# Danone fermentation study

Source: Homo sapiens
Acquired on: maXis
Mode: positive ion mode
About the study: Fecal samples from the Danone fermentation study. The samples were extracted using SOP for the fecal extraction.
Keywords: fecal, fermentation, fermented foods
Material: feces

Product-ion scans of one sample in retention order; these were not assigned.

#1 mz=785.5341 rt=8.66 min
117.0908 14
175.1303 15
215.1439 12
273.1887 11
337.1038 14
365.1337 34
389.2507 10
471.3026 9
621.4132 13
679.4534 9
737.4995 16
783.0505 10
783.5699 17
785.5327 100

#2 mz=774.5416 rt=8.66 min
115.0734 45
117.0894 33
175.1325 31
185.1164 24
186.1245 28
215.1469 35
233.1736 25
244.1686 31
273.1871 32
389.2535 29
621.4206 31
771.5205 100
772.0157 87
772.5189 58

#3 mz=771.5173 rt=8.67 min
87.0427 15
115.0743 15
117.0894 25
157.1215 14
175.1336 21
186.1244 14
233.1746 14
244.1678 11
291.2152 12
447.2923 13
563.3755 14
769.0378 31
769.5468 24
771.5147 100

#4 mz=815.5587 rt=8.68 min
99.0803 14
101.0958 22
117.0890 18
175.1303 15
215.1475 12
233.1701 10
244.1606 12
264.2664 20
389.2498 11
438.2932 18
812.5674 13
813.0749 18
813.5870 48
815.5613 100

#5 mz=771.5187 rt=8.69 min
81.0297 8
115.0742 9
117.0889 22
175.1305 10
186.1222 16
215.1425 8
233.1739 8
260.2389 12
748.5136 11
750.5900 11
751.5940 11
769.0386 30
769.5338 41
771.5165 100

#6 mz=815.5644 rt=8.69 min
81.0299 7
87.0426 8
99.0803 6
117.0913 8
175.1336 7
186.1235 6
215.1474 6
233.1761 9
291.2168 6
365.1355 6
389.2511 6
813.0889 22
813.5883 19
815.5583 100

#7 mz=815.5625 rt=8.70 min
99.0783 3
117.0898 9
175.1331 6
215.1453 3
264.2660 4
306.2093 3
389.2470 3
505.3426 5
621.4189 4
737.5069 3
812.6069 3
813.0843 29
813.5884 32
815.5618 100

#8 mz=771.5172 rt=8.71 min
87.0416 19
99.0778 7
101.0951 6
115.0724 6
117.0887 9
175.1276 6
203.1257 7
244.1661 7
260.2388 6
748.5096 5
768.0408 5
769.0396 28
769.5269 16
771.5152 100

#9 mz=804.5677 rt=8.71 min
99.0790 27
115.0749 47
117.0899 94
175.1314 86
186.1224 36
215.1458 56
233.1742 100
244.1668 29
273.1870 53
291.2161 32
302.2072 54
331.2183 25
389.2524 29
505.3309 26

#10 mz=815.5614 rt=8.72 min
81.0292 3
99.0796 2
117.0902 4
175.1313 3
186.1262 3
215.1445 3
233.1768 4
244.1667 6
497.3261 4
498.3157 2
621.4238 3
813.0852 20
813.5875 19
815.5632 100

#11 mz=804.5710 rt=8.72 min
99.0794 13
101.0950 15
115.0754 17
117.0895 100
157.1254 15
175.1313 43
186.1210 17
215.1462 24
233.1746 40
273.1851 34
291.2159 10
355.0255 25
447.3000 11
563.3781 20

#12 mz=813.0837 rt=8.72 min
117.0904 49
175.1319 42
215.1440 15
233.1713 19
389.2671 24
447.2921 20
497.3219 24
505.3336 18
621.4195 20
679.4574 18
737.4994 16
810.5721 18
811.1158 20
813.0842 100

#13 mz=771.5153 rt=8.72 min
87.0425 9
99.0797 7
117.0912 13
175.1307 10
184.0714 8
203.1268 6
255.1557 7
258.1563 10
588.5398 6
748.5096 20
768.5416 8
769.0442 27
769.5325 23
771.5161 100

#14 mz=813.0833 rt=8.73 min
99.0786 21
115.0733 13
117.0902 46
175.1301 16
233.1761 13
273.1869 14
302.7102 15
331.2274 12
505.3390 14
563.3735 18
679.4561 15
737.5030 13
810.6148 12
813.0848 100

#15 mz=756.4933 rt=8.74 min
87.0419 28
184.0723 6
200.1195 6
258.1632 5
337.1044 58
338.1067 14
365.1304 4
417.2526 7
445.2370 5
733.4846 8
733.9930 5
754.0174 39
754.5214 28
756.4967 100

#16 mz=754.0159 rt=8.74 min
81.0286 7
87.0426 48
145.0849 6
175.1331 7
233.1719 8
337.1048 100
338.1100 9
399.2339 6
733.4879 8
750.5225 6
750.5541 7
751.5386 35
752.0371 15
754.0150 72

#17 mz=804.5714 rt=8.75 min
99.0797 37
101.0942 23
117.0901 100
175.1313 93
186.1229 52
215.1433 51
233.1745 53
244.1666 47
273.1865 59
291.2146 27
302.2071 39
331.2293 27
389.2544 23
505.3324 26

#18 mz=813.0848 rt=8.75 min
99.0783 12
117.0890 40
175.1347 20
233.1735 15
273.1855 16
447.2909 25
505.3302 32
563.3743 29
621.4166 20
679.4594 20
737.4962 17
810.6155 13
811.1165 16
813.0820 100

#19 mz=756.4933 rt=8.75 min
81.0299 4
87.0429 22
145.0863 4
200.1212 3
203.1289 7
229.1414 4
258.1618 3
287.1916 3
337.1043 45
338.1042 5
733.9894 5
754.0147 34
754.5189 22
756.4954 100

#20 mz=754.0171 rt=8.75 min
87.0427 54
157.1252 5
200.1202 8
203.1267 5
229.1441 6
337.1041 100
338.1080 22
515.3216 5
733.4885 14
733.9965 7
734.5016 5
751.5339 17
752.0662 5
754.0187 57

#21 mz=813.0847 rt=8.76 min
117.0899 24
175.1325 18
215.1439 16
244.1663 12
273.1856 9
389.2524 11
447.2964 16
505.3410 12
563.3759 13
621.4164 15
679.4579 11
804.5652 11
810.6075 11
813.0862 100

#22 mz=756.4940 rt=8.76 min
87.0423 23
117.0903 3
200.1187 5
229.1408 5
258.1613 4
337.1034 64
338.1047 6
445.2418 4
734.0011 5
753.0544 4
754.0125 34
754.4560 4
754.5164 34
756.4931 100

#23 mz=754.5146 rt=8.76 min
87.0422 46
184.0725 6
233.1716 6
337.1030 100
338.1100 22
339.1148 5
365.1471 8
399.2348 7
417.2444 6
704.9604 7
733.4865 19
751.5533 17
752.0481 13
754.5154 64

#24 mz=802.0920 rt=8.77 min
99.0795 38
117.0899 100
157.1203 33
175.1323 83
186.1234 48
215.1456 50
233.1748 44
244.1654 57
273.1867 44
302.2081 35
389.2488 26
447.2959 28
505.3359 29
563.3785 29

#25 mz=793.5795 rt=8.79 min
87.0433 31
99.0789 25
101.0953 16
108.0839 28
115.0733 32
117.0894 94
137.1054 30
157.1206 27
175.1320 94
195.1485 17
204.1531 40
233.1740 100
262.1961 40
291.2175 52

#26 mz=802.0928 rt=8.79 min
99.0796 43
101.0942 34
117.0897 100
157.1216 33
175.1309 82
186.1226 61
215.1464 50
244.1676 64
273.1872 48
302.2078 35
389.2495 38
447.2938 66
505.3336 56
563.3756 37

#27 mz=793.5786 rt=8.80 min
99.0788 26
101.0940 24
108.0849 27
115.0743 34
117.0893 74
137.1056 29
157.1210 24
166.1268 20
175.1317 100
204.1528 45
233.1742 76
262.1945 41
291.2180 37
349.2556 23

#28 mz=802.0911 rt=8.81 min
99.0795 41
115.0739 34
117.0897 100
175.1314 63
186.1246 55
215.1450 86
233.1720 43
244.1658 63
273.1858 40
302.2080 37
447.2916 48
563.3738 50
795.5469 35
800.5392 44

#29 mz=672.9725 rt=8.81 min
99.0833 38
135.1145 24
157.1240 34
175.1305 23
206.1376 29
299.2533 47
669.4283 53
669.6337 30
669.9254 50
670.4416 100
670.5034 29
670.9576 60
671.4532 45
672.9661 96

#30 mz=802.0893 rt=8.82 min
115.0749 38
117.0901 100
175.1322 68
186.1243 40
215.1460 95
244.1675 73
273.1878 35
302.2066 37
389.2523 34
447.2932 46
505.3357 43
563.3727 31
621.4146 46
800.5427 55

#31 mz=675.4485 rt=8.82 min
87.0436 12
117.0897 11
175.1296 6
206.1377 9
264.1786 8
337.1025 52
338.1118 13
365.1355 100
366.1414 24
537.4868 7
672.4817 9
672.9711 26
673.4723 34
675.4547 99

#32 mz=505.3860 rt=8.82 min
89.0585 11
134.9990 13
161.1366 10
207.1379 10
237.2340 13
247.8328 15
309.3166 10
447.2772 10
457.2699 18
467.1505 12
503.2752 81
503.3923 17
503.4254 14
505.3862 100

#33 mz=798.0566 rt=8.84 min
87.0427 65
99.0790 54
108.0838 45
117.0907 76
157.1209 52
175.1320 48
233.1740 58
262.1991 37
365.1356 31
778.0430 32
794.5018 45
795.5411 49
796.5370 40
798.0532 100

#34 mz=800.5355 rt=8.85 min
87.0425 22
99.0779 13
117.0900 28
157.1214 11
175.1324 31
186.1255 17
215.1443 14
233.1702 12
244.1668 19
447.2925 13
621.4125 12
798.0667 20
798.5581 25
800.5375 100

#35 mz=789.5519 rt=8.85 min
87.0429 38
115.0739 19
117.0905 30
157.1196 14
175.1349 21
204.1519 15
233.1761 17
291.2159 10
785.5137 40
786.0155 100
786.5325 84
786.6097 12
787.0275 34
787.5574 18

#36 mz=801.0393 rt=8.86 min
81.0305 14
87.0428 24
117.0905 19
175.1360 13
233.1737 17
273.1891 11
679.4576 12
737.5022 11
778.0313 12
798.0605 33
798.5633 27
799.0694 13
799.5271 19
801.0412 100

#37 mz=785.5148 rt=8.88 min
81.0310 6
87.0421 37
88.0470 3
115.0739 4
200.1223 6
203.1272 7
229.1462 4
365.1378 6
762.4989 3
763.0173 7
763.5218 4
783.0405 37
783.5373 43
785.5144 100

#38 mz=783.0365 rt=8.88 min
87.0420 100
117.0877 9
184.0710 14
200.1228 13
229.1400 13
365.1463 8
650.4188 8
762.5213 15
763.5171 12
779.4687 11
780.5225 15
780.5493 13
781.0452 12
783.0411 82

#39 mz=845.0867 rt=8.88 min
117.0898 8
186.1203 3
244.1669 3
291.2126 3
365.1379 4
667.6360 3
684.6352 4
840.9006 4
841.5778 10
842.1038 15
842.6042 24
843.1207 13
843.4969 3
845.0838 100

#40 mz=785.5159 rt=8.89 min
87.0422 16
99.0791 4
117.0867 5
145.0845 4
175.1301 5
200.1222 4
203.1286 5
229.1413 5
365.1346 5
762.5086 5
763.0087 6
783.0372 35
783.5402 44
785.5142 100

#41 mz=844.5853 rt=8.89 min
117.0893 4
175.1323 5
365.1338 4
621.4192 2
795.5440 3
834.0786 3
840.9155 2
841.2335 4
841.5782 4
841.9014 2
842.1070 17
842.2393 3
842.6039 19
844.5834 100

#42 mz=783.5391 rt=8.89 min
81.0300 18
87.0431 97
99.0786 16
117.0903 11
203.1255 12
229.1327 13
762.5048 31
763.0260 21
763.5212 18
779.5298 15
780.5509 23
781.0646 27
781.5519 17
783.5333 100

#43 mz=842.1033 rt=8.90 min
81.0291 10
99.0785 11
108.0864 12
117.0896 38
175.1350 19
389.2490 11
447.2987 10
505.3336 19
679.4487 23
680.4719 11
795.5473 12
839.5622 11
840.1135 18
842.1025 100

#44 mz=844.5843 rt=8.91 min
117.0899 6
157.1224 2
175.1308 4
215.1444 2
233.1765 2
273.1863 2
389.2458 2
679.4754 2
841.0963 3
841.5971 4
841.9205 2
842.1066 23
842.6085 22
844.5831 100

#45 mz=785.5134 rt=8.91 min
81.0297 4
87.0419 18
101.0937 2
117.0903 3
203.1270 4
229.1444 3
313.1997 2
762.5151 4
763.0121 5
763.4969 3
781.5739 4
783.0341 23
783.5410 35
785.5149 100

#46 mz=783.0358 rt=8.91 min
81.0285 11
87.0427 50
117.0903 21
203.1271 7
229.1418 8
337.1129 7
365.1391 10
762.5018 18
763.0097 13
763.5129 19
779.5092 11
780.5621 28
781.0620 26
783.0343 100

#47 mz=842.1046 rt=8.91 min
117.0894 33
175.1319 34
273.1860 22
302.2044 16
389.2517 14
447.2929 13
505.3309 27
563.3771 27
621.4206 24
679.4661 17
737.5007 17
839.5670 26
839.6174 23
842.1040 100

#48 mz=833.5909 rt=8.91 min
99.0783 18
101.0939 18
115.0734 26
117.0894 100
175.1311 63
186.1221 32
233.1740 40
244.1658 48
273.1877 25
273.6942 16
291.2187 21
447.2923 17
505.3386 22
737.4982 25

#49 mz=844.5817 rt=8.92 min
117.0903 3
175.1306 2
215.1424 2
233.1756 2
244.1646 2
389.2506 2
447.2910 2
621.4213 2
679.4604 2
834.0988 2
841.5771 3
842.1055 20
842.6073 24
844.5822 100

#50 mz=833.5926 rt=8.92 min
99.0810 21
115.0740 18
117.0900 100
175.1308 41
215.1455 35
233.1737 15
244.1647 44
273.1881 31
302.2083 21
389.2487 16
447.2931 22
505.3384 19
563.3754 20
621.4156 18

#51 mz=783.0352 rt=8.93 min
87.0425 57
139.0700 11
175.1291 11
184.0695 14
203.1270 18
258.1656 11
417.2427 11
762.5076 27
763.0090 18
763.5101 11
779.5146 13
780.5627 23
781.0632 16
783.0383 100

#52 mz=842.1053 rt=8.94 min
117.0908 16
175.1310 15
186.1232 12
233.1748 14
389.2491 13
447.2935 15
505.3362 20
563.3753 12
679.4576 13
737.5052 11
834.5976 11
839.6237 12
840.1283 12
842.1060 100

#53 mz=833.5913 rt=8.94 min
99.0784 44
101.0948 35
117.0901 99
175.1324 100
186.1230 54
215.1464 48
233.1740 54
244.1658 55
273.1879 81
302.2054 34
505.3400 30
621.4215 36
679.4634 32
737.5013 30

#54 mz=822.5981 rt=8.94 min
99.0788 32
101.0928 26
108.0823 23
115.0730 36
117.0906 100
159.1359 25
166.1273 24
175.1317 70
233.1730 60
262.1912 31
291.2194 30
349.2592 31
820.5817 29
820.9169 21

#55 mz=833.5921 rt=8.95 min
81.0302 26
101.0942 25
115.0748 26
117.0896 100
175.1320 64
186.1248 48
215.1435 44
233.1748 41
244.1656 53
273.1844 54
302.2094 37
389.2552 25
447.2974 28
621.4194 27

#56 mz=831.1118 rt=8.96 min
99.0793 39
115.0735 34
117.0897 100
175.1319 77
186.1233 43
215.1455 49
233.1744 42
244.1646 78
273.1879 54
389.2564 39
447.2924 50
505.3370 46
563.3759 46
737.5087 38

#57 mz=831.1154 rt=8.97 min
99.0787 57
117.0900 100
175.1324 77
186.1225 89
215.1449 55
244.1665 76
273.1880 68
302.2078 44
447.2923 81
505.3360 71
563.3799 43
621.4159 52
679.4577 52
737.5038 46

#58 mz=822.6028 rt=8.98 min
87.0425 29
99.0804 22
108.0857 33
115.0743 32
117.0899 100
137.1050 20
157.1211 18
175.1312 84
204.1549 40
233.1736 81
262.1953 24
291.2182 30
349.2566 24
820.9150 20

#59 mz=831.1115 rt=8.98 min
117.0908 100
175.1333 83
186.1238 47
215.1449 77
233.1736 47
244.1667 69
273.1862 50
302.2067 59
447.2917 43
505.3332 67
563.3791 46
621.4196 59
679.4588 46
829.5576 57

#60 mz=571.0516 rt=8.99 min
99.0830 3
117.0917 5
157.1014 7
244.1682 4
247.8301 4
282.2769 4
283.2779 7
310.3143 3
311.3158 4
389.2474 3
447.2924 4
567.5721 7
568.5702 4
571.0527 100
